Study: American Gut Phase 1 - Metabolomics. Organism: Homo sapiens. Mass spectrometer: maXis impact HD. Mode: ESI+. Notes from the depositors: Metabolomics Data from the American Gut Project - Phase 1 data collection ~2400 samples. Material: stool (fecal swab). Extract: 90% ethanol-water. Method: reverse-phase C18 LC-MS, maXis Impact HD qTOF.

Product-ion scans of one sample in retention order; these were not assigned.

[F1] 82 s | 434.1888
145.157 66
166.066 73
169.096 105
176.081 58
183.061 58
190.886 66
201.065 63
220.112 121
220.141 63
246.986 52
254.945 94
286.220 52
289.163 105
289.937 63
317.123 47
323.124 47
323.156 144
340.016 63
350.223 52
353.097 47
364.979 47
374.161 81
375.135 60
406.186 73
416.179 55
417.151 52
431.270 58
434.187 1000

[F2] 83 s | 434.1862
127.083 138
145.045 65
169.096 271
178.003 91
195.039 68
196.146 68
198.167 89
201.068 122
201.146 62
204.069 78
228.050 83
253.965 62
262.900 86
267.081 62
272.141 122
273.140 65
291.184 94
294.805 81
304.116 76
323.157 115
324.909 73
337.205 62
350.167 68
363.121 62
395.055 60
401.962 62
416.181 182
434.189 1000

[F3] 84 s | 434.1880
76.027 74
112.110 44
121.071 50
127.087 88
175.071 46
182.126 51
184.148 46
201.048 59
201.072 59
202.071 51
205.049 61
217.084 50
233.007 46
272.141 55
286.084 50
289.053 92
311.993 53
315.173 48
323.162 59
324.157 48
324.177 51
331.082 81
343.030 48
363.116 51
389.177 74
391.020 77
416.180 55
434.188 1000

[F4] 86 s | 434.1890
112.042 80
112.113 74
122.099 58
131.992 71
141.100 60
151.083 56
159.065 74
160.928 58
169.097 130
187.153 83
198.081 58
198.160 161
201.065 194
220.200 80
222.165 62
231.118 60
233.074 69
241.166 58
258.125 107
263.050 60
267.179 127
294.286 116
359.085 62
392.178 194
417.154 125
422.021 60
432.173 62
434.191 1000

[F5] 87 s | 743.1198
105.070 50
122.097 345
124.038 57
269.939 38
273.938 48
288.922 38
307.943 54
330.036 38
349.038 36
352.938 47
357.779 63
377.957 39
379.062 47
424.476 61
429.987 43
437.946 47
442.224 36
475.986 72
478.011 61
557.875 43
587.046 39
622.029 1000
623.035 160
628.490 47
644.006 97
664.046 59
683.606 38
739.954 38

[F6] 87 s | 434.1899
126.091 48
129.143 44
156.125 35
161.084 52
164.934 35
169.094 170
183.116 128
198.156 84
199.037 68
199.166 40
200.141 38
228.979 40
230.143 48
235.056 101
240.171 49
250.943 36
267.171 40
272.173 38
294.093 43
305.154 51
306.101 55
316.095 40
323.152 67
323.174 52
364.036 52
406.197 40
414.200 48
434.190 1000

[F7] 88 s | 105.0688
79.053 116
105.068 1000

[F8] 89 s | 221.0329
84.077 84
84.958 87
114.066 67
116.071 81
119.082 77
123.115 97
126.053 70
135.042 54
136.955 84
158.018 94
174.110 74
176.075 67
192.015 91
192.959 104
193.044 131
196.959 70
202.048 70
203.015 138
204.003 74
221.031 1000

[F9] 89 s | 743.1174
122.095 383
123.096 43
125.991 31
229.916 50
351.969 43
372.005 38
477.990 40
540.012 41
572.785 31
612.545 34
621.938 50
622.028 1000
623.028 180
644.010 62
740.984 34

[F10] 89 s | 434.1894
112.101 40
117.975 38
127.087 68
129.134 32
165.006 31
169.095 81
173.153 41
174.003 32
190.894 34
216.932 37
236.063 37
247.932 32
248.118 35
264.122 78
272.154 38
273.143 47
281.148 35
286.966 40
289.170 57
305.128 31
306.129 35
347.156 32
348.142 43
389.162 32
392.168 49
417.153 32
418.165 38
434.191 1000

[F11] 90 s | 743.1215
122.093 164
163.035 39
351.957 31
373.974 31
540.002 74
558.018 34
622.031 1000
623.034 101
644.014 46

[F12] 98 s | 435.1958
127.127 373
156.150 400
169.097 1000
173.077 280
201.065 600
214.096 267
215.084 400
218.102 267
220.146 267
235.051 280
239.191 280
254.953 413
266.099 280
267.179 613
289.174 413
306.129 480
307.142 267
333.144 347
346.049 280
368.220 440
375.160 560
380.735 440
392.183 907
402.867 333
404.738 280
407.193 360
416.179 507
419.181 333

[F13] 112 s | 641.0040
85.015 173
254.164 120
270.074 167
296.055 147
332.029 107
373.951 133
374.076 167
415.006 133
419.956 173
421.066 127
463.833 107
471.952 107
488.013 167
494.750 120
500.007 147
534.434 207
535.183 200
599.957 127
603.030 187
622.035 120
622.080 127
635.393 113
640.999 1000

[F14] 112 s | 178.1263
91.052 200
92.951 200
94.053 159
98.976 221
99.097 124
107.090 283
119.047 1000
120.049 124
125.964 138
130.998 159
132.955 179
150.015 359
150.039 138
151.956 179
154.995 248
158.964 710
159.959 179
161.984 214
167.049 145

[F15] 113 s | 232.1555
139.073 148
144.067 89
144.110 160
159.090 882
160.096 101
173.082 228
185.126 68
197.949 97
215.082 181
232.155 1000

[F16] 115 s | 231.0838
84.079 154
85.028 213
130.085 117
147.110 78
159.090 413
173.072 42
194.945 44
194.986 59
206.960 81
207.044 56
215.088 76
231.083 1000

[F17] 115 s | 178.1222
78.979 86
87.041 69
113.085 69
119.047 210
121.065 103
141.937 52
150.009 83
161.101 75
178.125 1000

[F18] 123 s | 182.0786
97.969 185
118.947 117
126.042 100
143.039 114
159.118 65
159.967 191
164.071 65
170.993 50
182.079 1000

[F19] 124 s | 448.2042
84.076 84
146.025 56
173.110 58
177.107 96
184.108 63
198.110 58
199.045 132
205.047 71
213.127 91
215.086 137
224.102 71
236.180 56
255.185 58
269.001 63
286.157 53
295.144 66
316.867 53
321.148 96
322.212 58
329.188 58
336.076 61
364.203 66
394.186 53
412.209 175
429.176 53
430.236 73
430.275 53
448.203 1000

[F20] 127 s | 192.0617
81.046 74
89.997 61
98.061 182
104.053 312
105.931 59
110.029 64
110.063 100
111.022 54
125.002 59
126.013 138
127.016 95
133.032 113
133.064 56
135.045 194
139.087 74
141.065 61
144.063 1000
145.065 118
146.064 320
147.073 66
150.058 616
154.056 51
154.074 143
158.998 56
167.974 74
174.061 56
180.058 64
192.060 895

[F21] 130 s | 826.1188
146.060 38
188.071 206
205.097 253
206.101 41
477.992 30
540.006 71
622.029 1000
623.031 135

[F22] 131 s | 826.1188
146.059 44
188.070 205
205.096 305
540.004 78
558.015 35
622.029 1000
623.031 184

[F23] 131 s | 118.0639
91.053 60
103.952 13
115.056 28
118.064 1000

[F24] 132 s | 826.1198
146.059 33
188.070 273
205.096 227
477.988 41
540.000 69
622.029 1000
623.032 159

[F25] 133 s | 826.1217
146.060 42
188.070 196
205.097 324
206.099 41
540.003 37
622.029 1000
623.031 138

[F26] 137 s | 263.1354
86.094 75
87.097 40
101.109 45
120.079 61
131.064 34
132.101 131
142.996 38
144.009 36
159.087 33
162.085 41
173.105 35
175.089 81
189.095 31
198.108 80
202.094 41
204.920 40
220.134 31
244.123 73
245.087 94
261.129 1000
263.133 541

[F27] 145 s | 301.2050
89.059 334
133.085 336
177.111 128
283.175 1000
284.178 157
285.181 34

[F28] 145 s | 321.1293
261.130 59
319.135 1000
321.131 224

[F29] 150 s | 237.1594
78.033 44
84.078 52
89.058 34
117.077 41
120.080 1000
121.063 304
122.071 41
130.067 36
133.085 39
138.092 333
139.092 41
152.080 49
170.024 44
173.020 42
177.054 31
190.103 38
191.113 49
195.918 33
196.051 77
203.933 36
208.094 33
216.096 41
220.096 94
221.050 55
224.139 39
237.162 539

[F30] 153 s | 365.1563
305.157 120
346.078 28
363.162 868
365.156 1000

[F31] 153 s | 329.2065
89.058 1000
90.061 51
133.085 950
134.088 108
177.111 495
178.113 38
195.122 37
221.137 86
239.147 47
283.174 94
327.201 785
329.205 43

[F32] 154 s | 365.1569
305.156 69
363.162 1000
365.158 241

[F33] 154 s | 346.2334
89.059 447
133.085 404
134.090 38
177.112 196
221.139 43
327.201 1000
328.204 318
329.207 47
344.224 50

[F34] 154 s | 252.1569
79.054 40
84.079 47
86.974 39
93.069 82
113.023 33
121.064 1000
121.093 54
122.068 130
124.110 37
134.044 37
150.060 103
164.109 32
193.032 42
206.150 30
218.063 34
234.120 43
241.036 47
250.089 37
252.160 716

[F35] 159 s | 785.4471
121.062 53
131.086 110
135.078 55
171.115 70
185.094 198
189.126 1000
190.130 172
197.095 73
239.141 124
249.150 74
251.143 74
263.144 246
278.167 102
279.175 398
280.180 198
281.186 87
297.184 289
299.163 80
321.176 83
323.204 53
339.195 247
357.208 93
358.207 53
375.207 136
393.227 443
394.229 202
415.206 80
500.712 71

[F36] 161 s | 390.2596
89.059 405
133.085 392
177.111 224
221.137 54
327.200 30
371.227 1000
372.230 252
373.232 41
388.252 151

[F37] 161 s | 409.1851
349.181 92
350.183 35
407.189 1000
409.183 568

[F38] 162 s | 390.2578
89.059 444
133.085 410
177.111 211
221.138 33
327.201 35
371.227 1000
372.230 219
373.233 46
388.254 157

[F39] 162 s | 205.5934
81.068 47
115.052 44
117.038 80
118.065 66
120.892 53
128.954 36
132.045 59
139.053 309
145.016 40
152.058 32
158.107 49
161.066 767
163.022 99
177.939 68
181.031 42
182.076 49
183.078 1000
184.088 57
187.084 55
188.117 40
189.042 165
190.043 40

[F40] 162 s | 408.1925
349.182 325
350.189 63
408.192 1000

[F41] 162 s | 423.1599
91.057 65
94.075 54
128.109 58
130.084 63
133.018 51
142.036 75
145.012 65
158.093 70
158.167 82
189.042 65
229.112 68
231.929 65
241.041 79
241.983 58
247.076 79
251.069 110
252.082 56
265.090 75
277.125 61
290.984 54
316.029 68
336.112 61
361.085 84
365.141 79
403.097 65
420.981 93
421.163 382
423.157 1000

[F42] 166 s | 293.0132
108.044 45
120.082 68
126.038 38
139.113 74
141.103 47
160.109 41
172.135 56
183.097 63
205.097 52
212.055 90
212.110 47
228.062 61
232.108 45
234.890 61
247.073 106
248.084 52
250.053 70
251.046 45
274.126 54
291.145 111
293.010 1000

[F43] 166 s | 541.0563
156.011 365
158.007 31
271.031 1000
272.034 133
273.029 87

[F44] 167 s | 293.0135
105.028 70
124.074 52
124.097 57
128.014 60
148.059 52
149.081 57
159.014 78
163.040 91
164.022 65
185.100 75
193.143 78
195.031 57
215.131 57
222.075 57
223.035 52
232.058 52
232.200 78
233.010 65
233.080 83
250.149 57
251.045 104
257.192 62
274.173 96
275.022 91
276.145 70
291.142 55
291.172 62
293.012 1000

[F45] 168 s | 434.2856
89.059 398
133.085 442
134.087 34
177.111 204
221.137 62
371.228 37
415.253 1000
416.258 241
417.258 53
432.280 337

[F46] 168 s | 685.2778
89.058 177
133.085 283
134.086 66
156.012 132
176.999 32
177.113 105
265.158 32
271.032 107
308.184 36
371.236 66
372.999 31
415.254 1000
416.256 135
417.260 36
435.248 35

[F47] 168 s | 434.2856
89.059 337
133.085 392
134.088 37
177.111 206
221.136 67
265.164 31
327.200 33
371.230 46
415.253 1000
416.256 227
417.259 48
432.280 371

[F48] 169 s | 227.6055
108.948 78
124.983 57
126.045 55
133.016 55
137.009 90
139.050 61
145.018 188
149.008 55
158.063 67
161.065 176
163.028 165
173.064 65
175.029 59
181.036 67
183.079 324
184.086 69
185.079 108
186.953 78
189.043 255
192.033 59
196.085 118
199.084 69
205.039 63
205.091 1000
206.097 55
207.052 161
209.031 73
224.186 57

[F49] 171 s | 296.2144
81.069 70
105.032 98
116.065 42
117.075 42
119.005 46
141.092 46
142.085 73
144.039 44
147.078 58
148.120 48
158.116 127
171.079 155
173.100 42
181.097 49
187.157 44
202.109 68
207.052 53
215.020 48
258.839 48
259.016 75
263.081 53
274.154 46
278.124 58
279.091 48
279.145 51
279.171 49
286.941 48
296.216 1000

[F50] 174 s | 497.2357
98.059 7
141.107 8
171.110 10
177.066 8
211.025 10
215.090 11
217.072 9
243.119 9
253.190 12
265.096 10
277.092 8
279.134 9
305.896 8
317.928 10
352.198 9
352.860 12
364.176 8
379.195 9
396.173 12
437.247 10
472.072 8
474.129 8
494.860 10
495.000 8
495.147 9
495.239 54
495.300 12
497.236 1000

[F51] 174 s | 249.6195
105.035 68
111.076 44
117.038 51
126.008 40
138.892 45
139.052 134
145.019 229
148.051 41
155.119 53
161.008 52
161.065 486
163.027 250
167.124 41
174.071 86
177.162 45
183.079 41
189.044 90
196.086 85
204.086 48
205.092 302
207.054 274
209.028 44
223.745 51
225.066 64
225.181 45
227.104 1000
231.135 42
233.068 203
